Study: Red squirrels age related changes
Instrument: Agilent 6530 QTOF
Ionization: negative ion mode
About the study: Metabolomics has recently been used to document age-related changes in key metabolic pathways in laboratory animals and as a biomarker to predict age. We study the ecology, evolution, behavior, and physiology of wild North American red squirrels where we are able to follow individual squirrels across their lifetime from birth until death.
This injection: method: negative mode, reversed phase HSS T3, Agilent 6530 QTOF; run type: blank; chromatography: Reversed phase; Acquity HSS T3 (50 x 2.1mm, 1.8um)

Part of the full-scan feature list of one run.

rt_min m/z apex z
13.60 367.130 2.3e3 -
13.60 248.959 1.4e3 -
13.62 246.075 1.4e3 -
13.64 954.992 1.7e3 -
13.65 943.999 7.9e3 2
13.65 213.113 2.3e3 -
13.66 381.122 5.9e3 1
13.66 345.146 5.0e3 1
13.66 955.494 1.6e3 1
13.66 130.950 1.5e3 -
13.69 462.178 1.9e3 1
13.70 130.947 2.1e3 -
13.73 222.113 3.0e3 -
13.74 248.902 1.7e3 -
13.75 185.118 1.5e3 -
13.75 217.865 1.5e3 -
13.76 412.187 1.5e3 1
13.79 224.062 1.7e3 -
13.80 193.090 2.6e3 -
13.86 244.908 4.9e3 1
13.86 134.864 1.5e3 -
13.88 247.084 1.6e3 -
13.90 309.101 6.4e3 1
13.95 130.950 1.6e3 -
13.95 385.170 1.4e3 -
13.97 541.266 6.5e3 1
13.99 543.280 2.6e3 1
14.02 424.197 3.3e3 1
14.05 509.239 1.8e3 1
14.06 225.111 3.1e3 -
14.06 204.947 1.8e3 -
14.08 539.249 2.2e3 1
14.11 381.122 6.9e3 1
14.11 345.145 5.0e3 1
14.14 183.103 2.8e3 -
14.14 431.227 1.6e3 -
14.16 225.075 2.0e3 -
14.16 494.193 1.4e3 1
14.17 609.254 2.2e3 1
14.17 387.184 1.7e3 1
14.21 134.864 1.5e3 -
14.21 177.128 1.5e3 -
14.21 313.120 7.4e3 1
14.23 225.109 1.3e3 -
14.24 215.869 1.9e3 -
14.25 171.081 2.3e3 -
14.25 283.059 1.3e3 -
14.26 219.846 1.8e3 -
14.26 190.930 1.8e3 -
14.28 134.869 1.4e3 -
14.29 600.284 2.8e3 1
14.30 411.185 3.4e3 -
14.31 397.062 1.5e3 1
14.32 207.931 1.5e3 -
14.34 213.113 2.5e3 -
14.36 228.160 1.6e3 -
14.36 134.868 1.3e3 -
14.37 253.108 3.8e3 1
14.37 507.208 2.5e3 1
14.39 523.219 1.8e3 -
14.39 242.947 1.7e3 -
14.39 640.333 1.3e3 -
14.40 527.285 1.4e3 1
14.41 225.109 2.0e3 -
14.41 224.062 2.3e3 -
14.42 225.112 2.2e3 -
14.42 209.834 1.5e3 -
14.44 263.129 5.7e3 1
14.44 309.131 1.4e3 -
14.45 331.119 1.5e3 -
14.46 433.209 2.4e3 1
14.47 541.266 6.4e3 1
14.49 481.244 2.9e3 1
14.49 388.190 1.4e3 -
14.51 387.184 6.3e3 1
14.56 479.227 1.5e3 1
14.56 525.270 1.4e3 1
14.59 378.101 1.8e3 -
14.60 347.185 2.2e3 1
14.61 607.235 2.2e3 1
14.61 134.866 1.7e3 -
14.62 349.097 2.3e3 1
14.63 313.119 9.1e3 1
14.67 437.162 1.6e3 -
14.69 371.175 2.2e3 -
14.70 269.841 1.4e3 -
14.71 180.103 6.7e3 1
14.72 242.944 1.6e3 -
14.77 525.270 8.3e3 1
14.79 223.097 4.8e3 -
14.81 242.946 1.7e3 -
14.85 481.244 6.7e3 1
14.89 297.134 2.2e3 -
14.90 134.865 1.5e3 -
14.91 541.266 4.2e3 1
14.92 402.213 2.3e3 1
14.92 227.128 1.7e3 -
15.04 541.265 5.0e3 1
15.05 427.181 1.4e3 -
15.10 215.128 3.6e3 1
15.11 242.945 1.8e3 -
15.12 467.192 4.9e3 1
15.14 539.249 3.5e3 1
15.16 102.956 2.0e3 -
15.18 251.096 4.0e3 1
15.19 227.128 2.1e3 -
15.20 427.189 1.3e3 -
15.21 345.170 6.4e3 1
15.24 524.250 1.8e3 -
15.26 221.118 5.7e3 1
15.26 289.113 1.7e3 -
15.30 488.193 4.1e3 1
15.30 193.088 2.2e3 -
15.34 201.890 1.3e3 -
15.35 247.083 1.6e3 -
15.36 385.169 3.6e3 1
15.36 309.103 1.8e3 -
15.36 249.113 1.4e3 -
15.37 371.187 2.8e3 1
15.38 387.184 3.1e3 1
15.39 125.873 1.4e3 -
15.41 269.839 1.8e3 -
15.42 259.816 1.8e3 -
15.43 523.218 1.8e3 -
15.44 425.118 6.4e3 -
15.44 497.117 2.4e3 -
15.44 401.194 1.7e3 1
15.44 227.128 1.5e3 -
15.44 199.133 1.4e3 -
15.45 757.307 3.5e3 1
15.45 503.133 3.4e3 -
15.45 371.180 1.9e3 -
15.45 369.330 1.3e3 -
15.46 427.117 2.4e3 1
15.46 215.869 2.1e3 -
15.46 493.105 1.4e3 -
15.47 255.822 4.4e3 -
15.47 951.422 2.4e3 1
15.47 426.121 1.5e3 -
15.48 197.808 1.8e3 -
15.49 605.240 2.3e3 1
15.49 219.847 2.1e3 -
15.49 129.129 1.9e3 -
15.49 217.865 1.5e3 -
15.49 164.836 1.5e3 -
15.50 221.843 1.6e3 -
15.50 195.812 1.4e3 -
15.51 205.839 5.5e3 -
15.51 257.819 4.3e3 1
15.51 265.851 2.1e3 -
15.52 251.093 2.1e3 -
15.53 207.836 5.0e3 -
15.53 221.845 1.4e3 -
15.53 329.138 1.4e3 -
15.53 246.075 1.3e3 -
15.55 267.848 1.4e3 -
15.56 209.834 1.8e3 -
15.59 455.156 4.8e3 1
15.59 242.946 1.3e3 -
15.60 271.835 1.6e3 -
15.61 313.119 3.1e3 1
15.63 173.118 1.6e3 -
15.66 333.207 1.8e3 -
15.68 309.108 2.2e3 -
15.69 242.944 1.5e3 -
15.71 227.128 3.9e3 1
15.72 163.896 1.3e3 -
15.74 411.238 1.8e3 -
15.76 242.945 1.6e3 -
15.76 267.124 1.3e3 -
15.77 397.169 3.0e3 -
15.78 242.947 1.5e3 -
15.79 313.119 2.3e3 -
15.79 247.083 2.0e3 -
15.79 423.121 1.6e3 1
15.80 435.153 1.4e3 -
15.80 207.930 1.3e3 -
15.81 437.179 1.5e3 1
15.87 261.074 7.6e3 -
15.87 299.049 3.3e3 1
15.87 151.112 1.3e3 -
15.88 329.062 4.2e3 1
15.88 399.937 2.7e3 -
15.88 323.046 2.7e3 -
15.88 365.955 2.4e3 -
15.88 545.140 2.2e3 1
15.88 517.140 2.1e3 1
15.89 195.103 8.5e3 1
15.89 523.157 4.5e3 1
15.89 363.957 3.3e3 -
15.89 401.933 2.3e3 -
15.89 319.034 2.2e3 -
15.89 339.017 2.1e3 1
15.90 240.234 1.5e3 -
15.92 521.203 3.6e3 1
15.92 491.169 2.4e3 1
15.93 347.986 3.2e3 -
15.93 253.144 3.1e3 -
15.93 449.940 2.8e3 1
15.93 356.960 1.4e3 -
